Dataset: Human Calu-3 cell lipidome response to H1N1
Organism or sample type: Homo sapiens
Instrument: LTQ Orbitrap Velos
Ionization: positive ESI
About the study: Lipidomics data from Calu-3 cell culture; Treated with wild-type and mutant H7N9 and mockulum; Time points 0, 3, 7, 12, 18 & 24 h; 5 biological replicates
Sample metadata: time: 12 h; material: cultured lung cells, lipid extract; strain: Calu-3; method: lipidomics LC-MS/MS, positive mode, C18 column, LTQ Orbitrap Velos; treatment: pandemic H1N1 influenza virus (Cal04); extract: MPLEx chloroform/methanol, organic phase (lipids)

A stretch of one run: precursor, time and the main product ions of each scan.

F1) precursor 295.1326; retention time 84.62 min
179.0245|100.0
137.9987|83.7
109.0996|81.0
277.1938|59.1
224.9754|53.4
207.0959|49.2
95.0842|45.8
222.9744|44.0
123.0783|41.0
137.1047|38.6

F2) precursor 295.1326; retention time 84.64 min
277.1998|100.0
235.1391|29.7
179.1369|28.4
237.0876|27.9
278.1125|23.2
259.2819|12.3
249.1203|10.5
221.1320|9.7
251.1956|8.4
123.1345|8.3

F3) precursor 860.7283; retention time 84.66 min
184.0842|100.0
842.5945|45.4
800.3193|45.3
801.9388|44.2
843.7424|40.9
185.0376|24.8
802.7234|20.7
773.4423|16.0
728.3188|13.6
623.9908|12.6

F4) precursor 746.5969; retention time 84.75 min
183.9852|100.0
605.6011|41.9
547.4130|19.2
729.5469|13.5
728.6409|12.3
727.9407|5.7
703.4982|5.7
686.0660|5.0
687.1193|4.9

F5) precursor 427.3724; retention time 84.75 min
111.0426|100.0
129.0529|67.9
101.0585|48.9
185.1145|9.3
203.1254|6.5
295.1481|6.2
312.9159|5.8
234.1089|5.1
147.0634|4.7
300.9492|4.5

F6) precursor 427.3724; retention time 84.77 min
269.1617|100.0
287.1801|23.7
367.0605|13.5
409.2841|12.8
410.2379|11.0
129.0146|11.0
315.2784|8.2
185.1316|4.1

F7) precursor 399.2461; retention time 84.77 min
199.0697|100.0
314.8964|80.0
315.8980|47.2
312.8805|35.4
143.0083|31.6
111.0426|28.3
213.0510|27.5
98.9828|20.6
101.0947|18.4
313.8818|18.1

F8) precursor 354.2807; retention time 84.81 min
103.0275|100.0
175.0954|98.9
337.2069|64.6
336.2519|43.4
294.1830|18.9
296.1377|7.8
318.2756|6.3
312.1659|4.7
319.3163|4.5
267.1198|4.0

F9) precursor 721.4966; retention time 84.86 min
721.4880|100.0
183.9534|75.9
661.3221|26.2
703.7843|25.4
703.0784|24.2
704.7458|17.5
662.3855|14.1
595.3508|13.0
636.3093|12.1
686.5972|9.4

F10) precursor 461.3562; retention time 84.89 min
222.9734|100.0
149.0213|57.5
223.9745|43.2
179.0241|32.1
224.9746|26.7
459.1841|23.2
137.9985|12.4
95.0841|11.3
207.9624|10.9
97.0999|9.2

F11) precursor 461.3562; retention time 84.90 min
443.3750|100.0
401.1525|66.3
403.2197|53.1
289.0711|34.1
444.3785|28.3
303.1587|20.5
452.2979|18.6
402.1852|18.3
141.0783|15.9
405.1072|15.9

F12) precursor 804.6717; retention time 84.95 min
184.0314|100.0
786.5022|23.0
787.4824|18.5
745.1066|15.8
591.4049|15.5
663.2505|11.3
619.7233|6.3
744.3105|6.0
587.9503|5.1
745.7881|4.9

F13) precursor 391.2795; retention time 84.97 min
279.1103|100.0
148.9250|83.2
113.1396|24.6
260.9948|22.8
166.9535|15.1
373.3529|8.7

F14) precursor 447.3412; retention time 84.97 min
149.0211|100.0
264.9846|5.1
206.9618|4.8
302.9388|4.7

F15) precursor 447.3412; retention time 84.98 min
289.0411|100.0
141.0474|66.1
307.1911|36.6
429.3151|22.4
99.0694|9.7
387.0426|8.8
430.2216|8.3
389.0539|6.9
148.9418|6.3

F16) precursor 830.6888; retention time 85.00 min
183.9881|100.0
813.5819|7.8
812.7070|4.4
821.7500|4.1

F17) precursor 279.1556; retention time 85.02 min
149.0212|100.0
201.0432|57.7
219.0383|42.7
219.0516|40.8
207.9713|32.3
205.9705|29.1
95.0846|25.8
222.9743|24.8
109.0998|24.0
206.9711|23.8

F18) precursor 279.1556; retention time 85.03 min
261.2340|100.0
205.1638|57.8
219.0906|27.7
167.1397|21.3
237.1356|19.1
149.0506|17.9
221.1440|16.9
243.2770|13.8
251.2417|12.3
223.1888|9.3

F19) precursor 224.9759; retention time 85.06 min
207.1543|100.0
208.0726|16.2
179.0151|13.6
183.1649|13.1
168.1969|8.1
161.1964|7.4
189.2072|5.8
190.1412|4.9

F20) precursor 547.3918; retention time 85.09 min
305.1337|100.0
193.0101|14.3
133.0840|14.3
263.0152|10.0
292.2312|4.1

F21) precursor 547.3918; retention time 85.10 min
305.1046|100.0
435.2669|49.4
530.4043|38.7
529.4971|21.6
323.1730|17.6
489.2945|10.5
487.2471|10.2
417.2673|7.0

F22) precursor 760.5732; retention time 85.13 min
184.0201|100.0
743.5493|14.1
742.5729|13.9
547.4551|10.4
702.9365|9.8
700.2875|8.2
701.5155|5.3
504.2715|4.8
505.2155|4.4

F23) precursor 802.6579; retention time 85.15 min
183.9844|100.0
784.6777|20.3
742.5574|8.2
616.6147|6.4
661.6780|5.9
759.6426|5.4
785.5365|5.0
786.4937|4.5
546.5200|4.4
744.7064|4.4

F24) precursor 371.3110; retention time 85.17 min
195.0331|100.0
111.0425|74.5
129.0529|71.7
101.0586|31.2
355.0660|28.3
285.0059|26.4
133.0840|21.0
268.2597|16.3
285.9018|15.4
116.9665|14.0

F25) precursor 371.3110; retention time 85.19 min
259.1076|100.0
355.0560|44.0
241.0542|25.1
353.2065|23.5
128.9686|22.3
146.9583|17.3
354.1307|10.4
311.1358|8.4
329.0031|4.8
289.0689|4.5

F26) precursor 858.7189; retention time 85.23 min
184.0120|100.0
841.6157|11.9
185.0612|4.9
840.8759|4.7

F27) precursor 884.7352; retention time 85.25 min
183.9807|100.0
867.7928|11.1
867.0425|11.0
866.2864|10.6
824.7328|8.7
825.6748|6.6
799.6425|5.2
185.0642|4.9

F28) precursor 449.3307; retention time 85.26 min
431.3118|100.0
389.0215|44.6
391.1204|42.7
432.3238|12.6
291.1762|12.1
179.0649|10.9
347.3692|9.8
393.2324|8.6
309.1891|7.8
433.1913|7.6

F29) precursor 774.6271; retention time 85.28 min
183.9809|100.0
756.6348|27.7
731.5715|27.6
714.4808|8.8
700.5510|7.9
633.5500|6.1
644.7382|5.4
730.8236|5.4
757.7169|5.0

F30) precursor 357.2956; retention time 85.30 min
245.1247|100.0
339.2646|90.5
115.0408|34.5
297.1978|22.7
340.2080|20.9
227.2277|17.6
315.2740|16.4
325.1369|12.9
299.0297|11.8
133.0689|11.1

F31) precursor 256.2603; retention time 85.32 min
238.1835|100.0
239.0833|55.0
196.0692|25.6
214.1462|13.1
197.2064|12.7
156.1931|6.5
220.0908|5.8
228.2786|5.1
221.0412|4.8
211.2138|4.7

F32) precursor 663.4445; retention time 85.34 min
495.2588|100.0
551.3199|70.0
607.3817|19.9
439.1967|13.3

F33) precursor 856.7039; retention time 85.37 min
183.9838|100.0
797.7070|8.5
839.3301|6.9
600.6019|5.3
592.6184|4.7
838.3661|4.4

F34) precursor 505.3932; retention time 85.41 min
487.4459|100.0
488.2938|47.8
496.8053|44.2
447.3257|35.6
445.1796|21.5
446.3657|16.4
489.0142|12.8
420.4703|12.8
417.2109|9.4
429.1154|9.0

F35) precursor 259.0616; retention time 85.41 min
259.0615|100.0
217.0147|13.8
114.9119|8.3
156.9581|8.3
116.9664|3.9
175.1091|1.6
121.0266|1.5
90.0537|1.5
230.2437|1.3
241.1554|1.3

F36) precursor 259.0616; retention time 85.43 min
241.0872|100.0
217.0618|62.5
199.0662|37.6
242.1409|36.0
174.9104|28.1
240.1861|25.3
215.1422|23.4
213.0468|18.9
135.1796|16.4
231.1822|15.2

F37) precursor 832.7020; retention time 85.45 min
184.0883|100.0
815.6559|20.2
789.4232|12.4
355.1811|11.4
814.6150|9.3
773.6228|8.4
185.0462|7.7
745.5677|7.5
824.4728|7.4
281.2110|6.9

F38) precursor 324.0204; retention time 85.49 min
263.9391|100.0
264.9578|50.6
306.2677|21.7
305.2592|11.8
307.1562|4.8

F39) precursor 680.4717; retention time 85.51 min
662.5075|100.0
663.5189|68.4
624.3015|54.8
621.8561|37.4
620.4872|27.6
603.4816|16.8
596.0623|13.2
622.7226|9.6
568.4601|9.5
645.5846|9.3

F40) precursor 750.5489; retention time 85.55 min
184.0705|100.0
400.9914|22.9
185.0739|19.1
316.8987|11.2
398.9889|11.0
399.9912|9.8
315.8974|7.3
186.0744|5.8
314.8990|5.2

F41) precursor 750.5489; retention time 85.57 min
692.0005|100.0
732.7375|93.7
390.3201|87.7
693.0486|87.5
731.9136|45.3
364.3079|43.9
690.5496|42.5
184.0727|42.3
733.5376|40.6
387.2089|37.4

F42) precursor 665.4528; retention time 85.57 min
497.2650|100.0
553.3265|92.4
496.2618|78.9
552.3227|38.6
609.3882|25.4
548.8607|18.0
495.2596|13.9
440.1999|11.7
441.2032|9.3
309.2734|7.7

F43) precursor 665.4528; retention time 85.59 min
609.4427|100.0
608.4810|20.5
647.4487|14.3
648.5300|12.4
606.8951|10.1
553.4268|9.3
552.4690|5.1
605.3607|4.4

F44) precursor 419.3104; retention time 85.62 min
149.0209|100.0
360.8340|59.5
135.0786|26.9
318.9624|19.5
275.9681|8.2
109.0996|6.6
361.1694|6.5
95.0837|5.5
316.9361|5.5
264.9804|5.3

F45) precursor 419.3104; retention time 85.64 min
275.1230|100.0
127.0831|58.9
293.1887|38.8
401.3781|34.9
149.0617|15.2
402.3318|12.6
359.2222|12.5
361.1971|9.7
383.4218|9.4
377.1764|5.1

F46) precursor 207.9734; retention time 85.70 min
191.1035|100.0
190.2220|95.6
164.8907|43.2
165.9632|34.7
166.9138|31.3
179.0568|20.7
111.1043|19.4
138.1670|17.9
147.1186|16.6
164.0253|11.2

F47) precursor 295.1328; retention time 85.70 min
179.0240|100.0
277.2072|39.5
224.9743|36.2
137.9985|31.0
222.9748|30.8
95.0841|29.5
207.9702|28.3
123.0789|26.9
109.0996|26.5
251.9875|25.9

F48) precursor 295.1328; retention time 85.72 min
277.1421|100.0
237.1407|35.1
235.0682|25.1
178.8605|18.2
249.1993|14.6
123.0312|14.5
253.0958|13.3
278.1072|13.2
259.2390|9.9
207.0681|9.5

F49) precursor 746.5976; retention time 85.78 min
183.9646|100.0
605.5349|37.5
547.2742|17.9
728.7316|14.3
729.5524|13.8
686.4172|9.0
727.9852|6.1
703.5321|5.8

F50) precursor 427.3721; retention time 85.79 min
111.0425|100.0
129.0528|60.1
101.0583|53.5
312.9183|9.5
203.1239|7.6
185.1145|7.5
147.0628|7.2
269.2081|6.4
300.9510|5.1
353.1876|4.5

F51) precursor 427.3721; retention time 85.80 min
269.1422|100.0
287.1786|21.3
409.3705|17.9
128.9666|12.8
367.0669|10.4
410.1978|8.7
315.1898|7.1
185.0701|4.7
369.0728|4.5
111.0067|4.2

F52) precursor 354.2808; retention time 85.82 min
103.0348|100.0
175.0972|86.5
337.2303|61.9
336.3167|28.3
294.1282|9.9
296.1190|9.7
118.1444|6.3
318.2887|5.9
267.0327|5.5
211.1284|4.3

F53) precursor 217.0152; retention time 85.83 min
217.0148|100.0
158.9451|12.8
155.0679|11.8
157.9324|11.5
173.0782|8.3
114.0898|4.9
157.0947|4.8
111.0425|3.4
158.0100|2.0
175.9824|1.9

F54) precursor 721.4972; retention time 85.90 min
183.9630|100.0
703.3461|71.1
661.3975|54.8
677.2550|15.3
679.2542|15.2
662.6526|14.8
704.4316|14.3
663.4243|13.6
675.5333|12.7
636.3733|12.2

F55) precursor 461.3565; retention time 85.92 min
222.9732|100.0
149.0212|39.6
223.9752|38.1
179.0243|28.5
224.9756|22.0
137.9986|18.9
459.1836|16.3
207.9638|12.8
403.2234|11.9
109.0995|9.4

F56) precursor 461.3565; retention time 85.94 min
443.4272|100.0
401.2134|79.7
403.2428|67.9
289.1572|28.3
141.1818|21.8
444.2506|17.2
303.1989|16.4
321.3375|13.6
452.3946|12.1
418.4129|10.9

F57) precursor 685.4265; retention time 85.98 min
430.0425|100.0
667.3958|67.1
429.0978|48.7
625.2889|33.6
356.0979|27.9
668.4355|17.2
627.4692|16.5
355.0414|15.7
342.0168|14.8
600.2220|12.4

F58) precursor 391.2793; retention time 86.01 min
279.0759|100.0
148.9719|83.3
113.1290|27.6
260.9858|25.0
167.0186|20.0
373.1952|9.8
374.1757|5.4

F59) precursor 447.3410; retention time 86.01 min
149.0211|100.0
224.9765|5.0
302.9426|4.4
222.9766|4.2

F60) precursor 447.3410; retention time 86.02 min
288.9883|100.0
141.0389|48.8
307.1071|26.7
429.4223|14.3
99.1212|11.7
389.1139|8.1
430.3869|6.1
85.1212|5.5
